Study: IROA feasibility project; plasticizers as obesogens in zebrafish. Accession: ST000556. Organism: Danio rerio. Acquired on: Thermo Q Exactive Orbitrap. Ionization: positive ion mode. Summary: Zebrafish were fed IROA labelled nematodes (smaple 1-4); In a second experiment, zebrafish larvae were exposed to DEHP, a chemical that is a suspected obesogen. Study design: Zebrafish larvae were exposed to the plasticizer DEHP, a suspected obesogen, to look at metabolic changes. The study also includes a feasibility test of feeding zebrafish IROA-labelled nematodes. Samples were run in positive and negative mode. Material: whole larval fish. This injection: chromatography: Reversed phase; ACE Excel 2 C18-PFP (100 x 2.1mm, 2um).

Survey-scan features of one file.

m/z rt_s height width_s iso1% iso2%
74.060 11 3.6e5 24 6 -
159.969 27 1.1e6 27 - -
140.068 29 5.9e5 29 7 -
148.019 33 1.8e6 2 4 -
176.013 33 6.0e5 2 4 -
125.002 33 3.5e5 2 - -
120.023 34 4.5e6 2 2 1
158.002 34 4.5e6 3 4 1
143.040 34 1.5e6 2 - -
130.008 34 3.9e6 3 3 -
106.992 34 5.0e5 3 - -
102.013 34 1.0e6 2 2 -
99.531 35 1.2e7 3 1 3
88.023 35 5.2e6 4 1 -
94.045 35 2.2e6 2 - -
73.532 35 1.6e6 2 - -
111.039 35 4.1e5 3 - -
185.023 35 3.8e5 3 - -
90.526 35 6.3e7 3 0 2
128.019 35 4.8e7 2 - -
110.009 35 4.1e7 2 11 13
125.986 35 3.9e7 2 3 1
151.035 35 3.2e7 2 12 15
82.537 35 3.1e7 2 1 -
143.997 35 9.3e6 2 3 1
81.521 35 7.4e6 2 - -
130.017 35 7.0e6 2 3 1
84.960 35 6.3e6 2 1 -
70.013 35 6.3e6 2 - -
129.019 35 5.7e6 2 7 4
83.536 35 4.7e6 2 - -
167.012 35 4.7e6 2 6 -
91.027 35 4.3e6 3 - -
83.037 35 3.7e6 2 - -
146.029 35 2.7e6 3 11 15
122.019 35 2.2e6 3 - -
102.970 35 2.1e6 2 - -
156.014 35 1.9e6 2 12 18
169.045 35 1.4e6 2 14 17
145.035 35 1.3e6 2 - -
82.014 35 1.2e6 2 - -
91.542 35 1.1e6 3 - -
132.004 35 1.1e6 2 3 6
241.999 35 9.8e5 2 - -
100.033 35 9.0e5 3 - -
239.966 35 8.7e5 2 16 16
216.950 35 8.6e5 2 13 14
153.948 35 8.4e5 2 - -
150.014 35 8.3e5 3 - -
214.917 35 8.0e5 2 - -
136.008 35 7.0e5 2 - -
192.976 35 6.0e5 3 16 74
162.007 35 5.8e5 3 - -
132.998 35 5.1e5 2 13 31
218.984 35 5.0e5 2 - -
174.024 35 5.0e5 3 15 14
257.976 35 4.8e5 2 19 18
232.928 35 4.7e5 2 - -
82.022 35 4.7e5 2 - -
91.524 35 4.6e5 2 - -
198.940 35 3.9e5 2 17 8
123.040 35 3.6e5 2 8 16
79.018 36 1.4e7 3 0 3
102.034 36 3.6e6 3 - -
149.953 36 2.0e6 2 4 59
105.003 36 1.7e6 2 15 16
86.993 36 1.5e6 2 2 16
100.024 36 1.1e6 2 15 22
190.979 36 1.0e6 2 - -
171.992 36 9.9e5 3 3 -
91.024 36 7.2e5 2 - -
79.520 36 7.1e5 3 - -
144.992 36 3.9e5 3 - -
199.927 36 3.9e5 2 - -
167.963 36 4.6e5 3 - -
100.029 36 3.8e5 3 - -
118.984 36 3.6e5 2 - -
72.081 37 7.1e5 2 4 -
89.107 37 1.4e6 2 4 -
140.068 37 1.1e6 3 6 -
147.112 38 3.0e7 2 7 -
130.086 38 4.8e6 2 6 -
133.097 38 2.5e6 2 6 -
116.070 38 9.1e5 2 4 -
169.095 38 3.0e6 2 6 1
191.077 38 1.9e6 2 6 -
152.947 38 4.4e5 2 - -
226.951 39 8.3e6 1 3 1
82.026 39 1.3e6 3 3 -
362.925 39 8.5e5 1 7 2
327.051 39 6.0e5 1 9 -
430.915 39 5.6e5 1 8 -
259.064 39 5.4e5 1 8 -
220.934 39 5.0e5 2 3 5
207.051 39 4.0e5 2 8 7
288.921 39 3.7e5 2 5 -
90.977 39 1.0e7 2 1 1
158.964 39 5.8e6 2 - -
242.924 39 3.6e6 1 3 6
174.938 39 1.1e6 1 2 8
294.938 39 8.6e5 1 5 -
310.911 39 6.0e5 1 5 6
378.900 39 5.4e5 1 6 9
446.888 39 4.0e5 1 8 7
83.022 39 3.7e5 3 - -
106.950 39 1.4e6 2 1 7
122.924 39 1.2e6 1 - -
258.898 39 7.4e5 1 4 15
178.058 40 1.7e6 2 6 -
200.041 40 7.9e5 1 5 -
225.064 40 8.2e5 1 5 7
209.090 40 4.2e6 2 7 1
197.100 40 9.6e5 1 6 -
213.074 40 8.0e5 1 - -
208.083 40 3.8e5 2 - -
142.948 40 3.5e5 2 - -
142.550 41 7.3e5 2 - -
292.197 41 7.0e5 1 11 -
349.229 41 5.8e5 1 - -
128.032 41 4.8e5 2 - -
156.077 41 2.5e7 2 6 -
76.039 41 1.8e6 2 3 -
114.060 41 1.1e6 2 7 -
110.071 41 9.7e5 2 5 -
142.026 41 8.1e5 2 - -
151.555 41 7.2e5 2 10 -
161.128 41 7.0e5 2 8 -
120.966 41 6.7e5 2 - -
132.071 41 4.6e5 2 - -
154.058 41 4.0e5 2 12 -
175.119 41 6.3e7 2 6 -
106.050 41 1.4e7 2 3 1
204.135 41 1.4e6 2 7 2
187.108 41 9.3e5 2 6 -
285.084 41 8.9e5 2 8 -
195.968 41 6.4e5 2 - -
176.116 41 5.9e5 2 - -
119.001 41 3.9e5 2 - -
133.061 41 6.3e6 2 4 1
83.060 41 1.5e6 13 5 5
177.957 41 6.8e5 2 - -
88.039 41 6.2e5 3 3 -
193.082 42 5.8e5 2 7 -
98.984 42 7.3e6 2 - -
126.022 42 1.9e6 2 2 -
116.034 42 6.1e5 3 6 -
196.962 42 3.9e5 2 - -
134.045 42 6.4e6 3 4 1
189.160 43 2.7e6 2 10 -
175.143 43 2.7e6 2 8 -
163.071 43 7.6e5 3 6 -
147.076 43 3.2e7 2 6 1
184.073 43 2.3e6 2 5 2
169.059 43 6.9e5 2 5 -
106.086 43 3.8e5 2 - -
130.050 43 8.3e6 3 6 1
90.055 43 8.0e6 2 3 -
74.060 43 4.8e5 3 5 -
120.065 43 1.4e7 2 4 1
157.170 44 2.6e6 3 10 -
198.097 44 1.6e6 2 7 2
203.052 44 1.3e6 3 7 -
102.055 44 1.1e6 3 6 -
139.531 44 1.4e6 2 2 3
180.087 44 5.4e5 2 7 -
145.049 44 7.7e5 4 7 -
127.039 44 7.2e5 4 8 -
97.029 44 7.0e5 4 5 -
85.028 44 7.0e5 4 5 -
211.551 44 1.1e6 5 4 -
148.060 45 2.2e7 2 6 1
200.044 45 9.8e5 4 14 -
258.110 45 1.5e6 3 9 2
191.039 45 5.3e5 3 15 -
166.053 46 1.4e7 2 5 5
120.102 46 1.7e6 2 5 -
159.076 46 7.5e5 2 6 -
176.103 46 3.1e6 2 6 -
365.105 46 1.6e6 4 13 -
115.036 46 5.6e5 2 - -
189.134 46 4.9e5 2 7 -
104.528 46 4.3e5 2 - -
207.098 46 4.2e5 2 8 -
237.062 46 3.8e5 2 16 -
360.150 47 9.2e5 3 15 3
95.523 47 3.5e5 3 - -
164.128 47 4.8e5 2 8 -
140.068 47 2.4e6 2 6 -
310.112 47 5.7e5 2 13 -
156.042 47 4.8e5 3 6 8
235.164 47 3.8e5 1 13 -
118.086 48 3.4e7 2 5 -
257.147 48 3.3e6 1 11 1
159.051 48 1.6e6 2 5 -
128.521 48 4.4e5 2 - -
137.527 48 4.0e5 2 - -
221.186 49 3.2e6 2 12 1
104.107 49 4.4e7 3 6 -
177.087 49 1.1e6 3 7 -
116.070 50 3.2e7 2 6 -
70.065 50 4.1e5 2 7 -
272.065 51 2.5e6 3 21 -
527.159 51 6.7e5 3 22 5
97.029 51 6.1e5 4 7 -
145.049 51 6.0e5 4 7 -
85.028 51 5.1e5 4 - -
522.201 51 4.9e5 3 21 6
127.039 51 6.4e5 3 6 -
325.113 51 4.2e5 4 14 4
365.105 51 6.3e5 2 15 5
147.076 52 5.0e5 2 5 -
161.092 52 4.8e5 2 6 -
79.018 53 1.8e6 24 - -
157.077 53 3.7e5 3 5 -
132.077 53 4.4e7 2 5 -
135.095 53 1.9e7 2 4 -
154.059 53 9.4e5 3 4 -
133.074 53 5.2e5 2 - -
114.066 55 6.9e5 2 5 -
162.112 56 1.5e6 2 8 -
155.054 56 9.4e5 2 3 -
166.102 58 3.8e5 3 14 -
282.117 59 5.4e5 2 11 2
203.149 60 3.6e6 3 8 1
198.087 64 2.6e6 2 9 1
160.536 65 3.5e5 3 12 -
205.070 65 3.9e6 2 9 2
227.052 65 7.8e5 2 9 -
151.531 65 7.6e5 2 10 -
187.060 65 5.0e5 2 8 -
118.086 66 3.1e7 2 6 -
72.081 66 1.9e6 2 5 -
79.021 69 5.9e7 3 2 5
137.001 69 7.1e5 2 - -
101.003 69 1.1e7 3 2 5
157.035 69 6.2e6 3 4 9
179.017 69 1.5e6 3 4 9
109.019 69 1.2e6 3 - -
97.512 69 8.3e5 3 - -
116.005 69 7.5e5 2 - -
162.973 69 7.0e5 3 3 7
80.021 69 4.8e5 3 - -
240.986 69 4.1e5 2 5 9
127.513 69 4.0e5 2 - -
107.000 69 3.6e5 2 - -
205.118 70 3.7e5 3 10 -
187.107 70 4.6e5 3 8 -
103.520 72 5.1e5 3 - -
174.991 72 3.6e5 3 - -
115.028 72 6.9e5 3 - -
102.034 73 6.5e5 65 - -
162.998 78 3.6e5 99 - -
227.086 78 3.7e5 3 5 -
176.055 85 6.2e5 3 5 -
129.052 86 3.7e5 3 5 -
152.056 87 7.1e6 3 6 -
174.039 87 1.4e6 4 - -
244.092 94 5.3e5 4 11 -
112.050 94 4.0e5 4 5 -
123.055 94 1.1e6 3 7 1
97.029 98 4.8e5 3 6 -
130.050 105 1.6e6 3 5 1
169.036 106 6.5e6 3 5 1
361.183 110 6.5e5 2 15 3
134.035 110 5.6e6 3 - -
221.036 110 4.7e6 3 0 1
216.081 110 4.4e6 3 0 2
148.523 110 2.9e6 4 2 2
152.046 110 2.8e6 3 - -
157.528 110 2.1e6 3 2 2
181.043 110 2.0e6 3 - -
199.054 110 1.2e6 3 - -
218.028 110 1.2e6 3 3 9
163.033 110 9.4e5 3 - -
145.023 110 8.9e5 3 - -
139.517 110 4.2e5 4 - -
125.018 110 3.6e5 4 - -
160.031 111 6.6e5 4 - -
137.045 118 8.3e6 4 6 -
159.027 118 2.2e6 5 5 -
295.066 118 4.6e5 3 10 -
152.070 119 4.9e5 4 7 -
112.050 130 4.1e5 4 5 -
132.102 132 1.7e7 4 7 -
86.097 132 1.3e6 3 6 -
105.037 134 9.9e5 3 - -
83.022 144 3.5e5 39 - -
153.041 145 1.6e6 4 5 -
142.164 149 1.6e7 4 6 1
96.159 149 8.3e5 4 5 -
141.158 149 2.0e6 4 - -
83.060 151 6.7e5 6 - -
132.102 151 3.2e7 4 7 -
138.122 152 3.3e7 4 0 1
91.113 152 2.5e6 4 - -
86.097 152 2.1e6 4 6 -
137.119 152 8.3e5 4 - -
141.959 152 2.3e6 314 - -
113.034 165 6.0e5 4 - -
139.050 173 7.8e5 4 7 -
116.107 181 1.1e6 6 7 -
182.067 185 3.9e5 4 7 -
322.077 192 4.4e5 5 14 3
83.022 197 3.9e5 50 - -
182.081 203 1.3e7 5 10 1
188.101 203 1.0e7 5 3 1
171.075 203 8.9e5 5 4 -
136.076 203 8.2e5 5 9 -
142.096 203 5.6e5 5 - -
165.054 203 1.3e6 5 9 -
139.982 205 9.9e5 315 1 -
180.051 214 1.3e6 5 - -
128.019 288 4.0e5 303 - -
88.023 296 2.2e6 302 - -
83.022 298 4.1e5 140 - -
159.969 304 1.4e6 286 - -
143.996 304 1.3e6 294 - -
102.970 308 5.7e5 212 - -
84.960 310 8.4e5 230 - -
254.087 319 1.2e6 7 - -
176.040 319 5.6e5 7 1 4
164.531 319 3.7e5 7 10 -
152.071 337 4.1e5 7 7 -
182.985 344 1.3e6 338 - -
208.047 362 3.6e5 3 - -
137.045 365 9.2e6 3 6 -
269.087 365 4.2e6 3 11 1
291.069 365 1.1e6 3 12 1
90.055 366 5.1e5 54 - -
239.102 372 4.3e5 2 12 -
284.098 374 2.4e6 2 10 1
152.056 374 8.7e5 2 5 -
156.138 374 5.7e5 3 11 -
140.068 375 8.6e5 322 - -
172.106 376 4.0e7 3 3 -
166.086 376 2.9e7 3 10 1
126.101 376 5.4e6 3 2 -
120.081 376 4.7e6 3 8 -
171.103 376 1.6e6 3 - -
102.128 376 4.6e5 14 7 -
83.060 376 2.3e6 3 0 -
162.998 376 6.2e5 119 - -
137.045 381 1.2e6 2 6 -
152.056 384 5.7e5 2 6 -
157.083 388 4.0e5 4 6 -
98.512 393 1.7e6 243 - -
139.073 397 1.0e6 3 6 1
99.080 397 5.3e5 3 7 -
119.049 397 5.1e5 3 - -
128.054 397 3.6e5 3 - -
127.050 398 1.0e6 2 - -
194.118 398 8.6e5 13 - -
217.104 399 1.7e6 2 8 1
195.122 399 1.3e6 2 9 1
240.180 399 3.6e5 2 10 -
222.644 400 4.1e5 2 25 -
210.062 401 4.9e5 2 6 -
244.129 402 1.0e6 2 1 -
236.110 402 4.7e5 2 16 -
244.128 406 1.1e6 2 1 -
236.110 406 4.9e5 2 17 -
135.102 409 5.1e5 2 6 -
157.083 409 4.6e5 2 7 -
138.091 410 7.0e5 2 8 -
145.035 412 3.5e5 184 - -
122.097 413 6.3e5 4 10 -
111.044 414 3.7e5 3 7 -
236.077 416 5.4e5 2 - -
238.092 417 2.0e6 2 9 1
260.075 417 5.0e5 2 9 -
236.077 420 1.4e6 2 9 1
188.039 420 4.2e5 2 14 -
239.148 424 4.5e5 2 12 -
261.130 424 3.8e5 2 10 -
114.091 425 2.5e6 2 8 -
113.060 425 4.1e5 2 5 -
92.522 438 3.5e5 67 - -
198.209 439 8.6e5 77 - -
82.537 441 5.5e5 127 - -
150.127 442 1.4e6 3 10 1
132.475 443 8.1e5 74 - -
318.079 444 5.9e6 2 13 2
315.071 444 1.5e6 1 26 -
208.553 444 6.9e5 2 18 -
296.097 444 1.5e7 2 12 2
278.089 444 5.9e6 2 12 1
236.077 444 5.3e6 2 9 1
188.039 444 5.0e6 2 14 -
197.045 444 2.7e6 2 15 -
83.061 444 2.7e6 2 5 -
111.039 444 1.7e6 3 - -
185.537 444 1.3e6 2 2 2
176.531 444 1.0e6 2 11 -
380.050 444 4.4e5 2 16 -
196.026 444 3.9e5 2 15 -
344.226 452 3.8e5 2 15 -
294.083 454 4.4e5 2 12 -
149.117 455 8.0e5 9 - -
171.099 456 1.3e6 10 8 -
111.039 459 2.9e6 4 - -
